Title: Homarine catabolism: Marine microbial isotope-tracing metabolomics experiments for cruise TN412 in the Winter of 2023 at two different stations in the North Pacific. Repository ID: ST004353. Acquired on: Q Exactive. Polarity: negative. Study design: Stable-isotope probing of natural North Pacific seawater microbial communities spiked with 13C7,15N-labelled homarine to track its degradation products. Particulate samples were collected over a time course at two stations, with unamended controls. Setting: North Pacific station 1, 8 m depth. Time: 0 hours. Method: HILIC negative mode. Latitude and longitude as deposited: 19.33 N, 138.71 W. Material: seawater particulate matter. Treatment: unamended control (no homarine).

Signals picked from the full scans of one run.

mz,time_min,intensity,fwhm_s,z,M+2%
378.728,9.65,7.4e4,8,-,-
265.922,9.67,2.4e5,12,-,-
115.075,9.67,2.3e5,150,-,-
169.098,9.67,6.5e4,6,-,-
177.869,9.69,1.8e5,14,-,-
263.924,9.69,1.4e5,13,-,-
274.822,9.69,6.9e4,10,-,-
162.840,9.70,2.4e5,18,-,-
214.080,9.70,2.1e5,55,-,-
267.920,9.70,1.5e5,13,-,-
290.007,9.70,1.1e5,19,-,-
374.869,9.70,9.0e4,9,-,-
179.867,9.72,1.0e5,12,-,-
298.686,9.73,1.5e5,23,-,-
220.894,9.73,7.2e4,15,-,-
288.729,9.75,9.5e4,13,-,-
276.820,9.75,9.0e4,12,-,-
373.773,9.75,7.1e4,5,-,-
226.932,9.75,6.1e4,28,-,-
264.737,9.76,1.6e5,20,-,-
94.992,9.76,1.2e5,115,-,-
390.637,9.76,1.1e5,25,-,-
386.641,9.76,9.4e4,25,-,-
61.027,9.76,8.7e4,7,-,-
282.735,9.76,8.1e4,15,-,-
260.741,9.76,6.0e4,7,-,-
262.739,9.78,1.8e5,17,-,-
184.007,9.78,7.3e4,14,-,-
392.819,9.78,6.5e4,8,-,-
178.843,9.81,9.9e4,26,-,-
301.683,9.81,5.0e4,9,-,-
118.910,9.83,1.2e5,24,-,-
283.638,9.83,6.6e4,41,-,-
224.815,9.83,5.9e4,9,-,-
212.132,9.83,5.5e4,48,-,-
283.630,9.83,5.3e4,9,-,-
92.049,9.84,1.4e5,122,-,-
91.029,9.84,1.4e5,12,-,-
141.001,9.84,1.3e5,53,-,-
132.056,9.84,1.0e5,11,-,-
